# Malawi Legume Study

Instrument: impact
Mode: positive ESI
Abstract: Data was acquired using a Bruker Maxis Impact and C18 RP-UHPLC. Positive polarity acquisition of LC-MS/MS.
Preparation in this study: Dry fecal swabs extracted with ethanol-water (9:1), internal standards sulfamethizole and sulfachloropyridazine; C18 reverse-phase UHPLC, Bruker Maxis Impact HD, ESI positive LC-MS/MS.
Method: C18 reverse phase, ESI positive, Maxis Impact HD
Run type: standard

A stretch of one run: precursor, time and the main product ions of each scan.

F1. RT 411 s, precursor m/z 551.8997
117.0899 999
337.1008 428
273.1854 408
337.1280 408
262.9319 387
433.2856 316
337.0630 296
449.1969 296
215.1516 285
465.8033 275
543.3944 275
133.0852 265
88.1138 255
115.0749 255
275.0948 255
281.1297 255
534.3871 245
549.0564 245
123.0819 235
191.0623 235
365.1377 235
387.9299 235
219.0134 224
447.9991 214
393.2408 204
409.0481 204
449.0044 194
237.1123 184

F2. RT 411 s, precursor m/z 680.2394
365.1359 999
337.1034 436
366.1360 174
338.1130 110
367.1592 24

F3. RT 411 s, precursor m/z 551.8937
233.1774 999
337.1070 654
81.0325 618
256.2415 618
117.0922 581
458.5075 581
215.1499 563
305.0696 563
112.9519 545
121.0566 545
506.0322 509
502.9205 490
186.1242 472
495.0070 472
161.0015 454
484.3028 454
522.1390 454
218.9889 436
248.9167 436
296.9695 436
496.5192 436
244.1642 418
366.1347 418
503.8925 418
534.2553 418
549.4837 418
183.1474 363
237.1009 363

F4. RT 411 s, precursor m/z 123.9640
123.9634 999
113.9635 114
105.0375 85
107.0551 76
119.9551 68
115.9615 63
96.0812 61

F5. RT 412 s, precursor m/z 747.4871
747.4845 999
644.0137 149
467.2000 114
391.1743 111
430.2244 101
528.8187 101
566.8644 98
724.6835 98
432.2810 92
742.4988 92
117.0805 89
124.9970 86
638.6900 86
466.9387 82
597.1244 82
678.3903 82
212.0965 79
321.0756 79
205.0798 76
452.1142 76
623.0409 76
648.9490 76
745.2518 76
200.9861 73
253.9295 73
375.2106 73
483.7385 73
517.8934 73

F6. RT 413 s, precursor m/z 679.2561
365.1353 999
337.1058 616
366.1413 231
338.1115 84
339.1133 58
367.1494 28
677.4118 20

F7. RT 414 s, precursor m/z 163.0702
105.0327 999
77.0390 144
82.0646 144
148.0869 137

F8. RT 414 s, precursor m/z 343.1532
163.0753 999
105.0341 326
164.0756 126
106.0369 69
165.0750 48
149.0639 33
162.0658 32
197.0743 32
118.0812 31
197.9403 29
149.9738 27
324.1980 26
137.0993 24
341.2298 23
168.9904 22
173.8654 22
242.2865 22
272.1528 22
127.0347 21
305.2457 21

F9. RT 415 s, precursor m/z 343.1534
163.0754 999
105.0322 213
164.0786 104
341.1444 54
140.0680 38
223.0351 38
284.1387 38
123.0382 37
89.0597 35
209.1617 35
149.0469 32
106.0435 31
308.1503 31
247.1466 28
283.0309 28
129.1261 27
268.3006 27
252.9471 26
269.0872 26
116.0697 24
132.0020 24
136.0678 22
165.0812 21

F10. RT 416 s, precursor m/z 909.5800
909.5804 999
863.5649 201
87.0460 108
905.6252 99
241.1120 82
333.0691 73
643.0677 73
747.4791 67
222.9931 63
443.2522 63
770.3341 63
140.0656 60
155.9846 58
906.6287 56
267.1163 52
269.0368 52
435.2628 52
817.5775 52
313.1971 50
639.9523 50
769.0039 50
181.1185 47
242.1035 47
415.0102 47
771.4950 47
532.9011 45
805.5228 45
875.7694 45

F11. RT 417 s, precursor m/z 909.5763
909.5734 999
863.5991 99
864.5759 97
337.1065 82
567.8324 74
907.3972 72
905.6360 68
359.9479 62
403.2348 62
453.2973 62
87.0435 58
203.1275 58
888.2451 58
196.1330 56
863.5568 56
885.0768 56
892.1506 55
299.1427 53
303.9392 53
336.1910 53
504.7332 53
822.5320 51
226.9480 49
437.9504 49
479.6609 49
612.8752 49
621.9957 49
389.9035 47

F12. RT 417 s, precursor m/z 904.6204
904.6218 999
87.0439 612
222.1743 284
235.0554 206
535.3431 200
885.5871 200
359.8988 193
805.5187 193
735.7914 180
863.5693 180
337.0825 174
270.1383 161
350.8065 161
212.9229 155
258.1003 155
393.9154 155
588.8771 155
658.8890 155
701.4725 155
389.0856 148
399.1709 148
549.2603 142
887.5471 142
194.9852 135
175.0663 129
350.7754 122
511.9039 122
597.0874 122

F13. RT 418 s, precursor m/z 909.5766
909.5804 999
863.5797 162
87.0429 114
905.6227 112
906.6241 102
317.1891 74
140.0705 54
260.0153 54
907.6245 54
848.7805 52
452.2045 49
865.5640 47
226.1251 45
246.9402 45
864.5750 44
184.0714 40
238.0001 40
686.1046 40
330.9149 38
466.8712 37
822.5187 37
337.1034 35
358.9660 35
135.0019 33
905.2885 33
164.9706 32
324.8474 32
472.8935 32

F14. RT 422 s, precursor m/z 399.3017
367.0015 999
133.9697 464
377.0145 456
346.9930 448
336.9942 328
314.9907 304
397.2989 280
251.9215 256
131.9710 248
324.3277 248
357.0001 248
359.2095 248
157.0514 240
195.9867 232
267.9485 232
204.9328 224
245.1549 224
316.1193 224
352.9415 224
175.0955 208
337.1079 208
311.2955 200
359.1396 200
257.9950 192
331.9558 192
373.9572 192
377.9766 184
379.3236 184

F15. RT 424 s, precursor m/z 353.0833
331.3042 999
351.2114 594
233.0749 526
125.0947 405
176.0166 378
180.0384 378
332.2762 378
137.0046 364
322.1830 338
254.1649 324
311.0912 324
222.0742 310
351.2781 310
237.0642 297
297.1136 297
351.0692 297
230.1314 283
321.1678 283
351.1626 283
80.9487 243
147.0839 243
175.0019 243
267.1386 243
351.1214 230
353.0781 230

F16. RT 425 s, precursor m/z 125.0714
84.0596 999
102.9687 816
97.0643 714
85.0503 612
84.9491 551
108.0778 551
99.0462 449
107.0609 449

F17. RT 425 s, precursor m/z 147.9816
123.9644 999
105.0328 100
133.9588 72
124.9672 25

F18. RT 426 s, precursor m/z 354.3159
331.3019 999
313.2937 447
227.0004 400
135.1205 376
307.2544 376
111.0466 364
188.1120 364
233.0805 353
294.9570 341
214.1005 306
272.0232 294
338.3676 294
77.0058 282
147.0818 282
286.0473 259
292.1745 259
311.2246 247
308.9060 223
95.0150 200
196.0850 200
310.3021 200
352.0800 188

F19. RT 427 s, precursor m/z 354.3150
77.0064 999
313.2949 978
331.3061 829
179.1456 680
332.2963 680
168.9950 638
178.0734 638
283.0190 617
335.1583 617
231.1201 553
200.0889 531
226.9416 531
314.3043 531
354.3183 531
274.0808 510
311.3073 510
197.0789 489
75.0241 468
212.0112 468
265.1677 468
352.2178 446
85.0644 425
95.0139 425
99.0784 425
111.0585 425
201.1769 425
97.1019 404
170.0130 404

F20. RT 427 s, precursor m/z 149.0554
149.0592 999
105.0334 162
123.9635 94
124.9546 25
106.0270 24
95.0490 23
124.9719 23
109.0760 17
124.0747 15
134.9673 14

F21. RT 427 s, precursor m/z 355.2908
353.2619 999
195.0146 697
296.2852 641
148.0922 603
349.3162 603
97.0218 584
201.0696 546
311.1640 546
131.0893 509
331.3027 509
281.0408 471
338.3438 471
172.9596 452
353.3647 452
75.0284 434
216.0134 415
251.0936 415
293.0396 415
303.2776 415
309.3146 415
164.9095 377
204.1487 377
290.0375 377
339.2651 358
250.0274 339
265.1704 302
280.8770 302

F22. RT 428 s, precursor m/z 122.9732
83.0591 999
113.9684 999
90.9472 660
107.0597 626
103.9572 559
87.9497 508
84.0530 406
114.0059 339

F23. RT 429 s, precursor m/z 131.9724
121.9633 999
86.0960 186
90.9046 82
114.9674 68

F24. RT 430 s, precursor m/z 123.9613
123.9643 999
113.9639 53
83.0596 42
121.9604 42
122.1594 33

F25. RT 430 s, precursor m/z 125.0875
107.0591 999
83.0586 827
84.0569 758
120.9816 723
116.9743 585

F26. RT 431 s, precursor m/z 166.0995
166.0980 999
124.0877 998
125.9848 99
148.0827 91
125.0786 90
149.0691 62
84.9570 60
85.0672 56
107.0588 55
120.0790 50
83.0631 42
106.9429 38
88.9727 34
85.0404 31
93.0668 31
124.0566 31
162.0037 31
84.0433 25
126.0631 24
143.9997 24
151.0490 22

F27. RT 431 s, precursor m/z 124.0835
124.0865 999
116.9692 25
105.9572 14
100.9434 12
83.0563 10
107.0592 9

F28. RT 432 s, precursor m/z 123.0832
83.0596 999
90.9537 840
117.9633 772
82.9397 590
107.0635 500

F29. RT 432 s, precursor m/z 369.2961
369.2983 999
297.9911 212
367.1421 191
158.9739 91
317.9779 91
123.0140 88
192.9983 88
247.0665 85
263.0764 82
123.1139 76
347.9962 76
151.0337 73
202.1329 73
203.8958 73
80.9486 70
252.2212 70
327.9933 70
367.2073 70
171.0797 61
236.1062 54
353.3061 54
224.9407 51
305.0385 51
179.0290 48
227.1233 48

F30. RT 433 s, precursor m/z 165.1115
124.0865 999
165.1111 185
148.0863 147
125.0712 51
121.0788 47
149.0711 47
123.0827 44
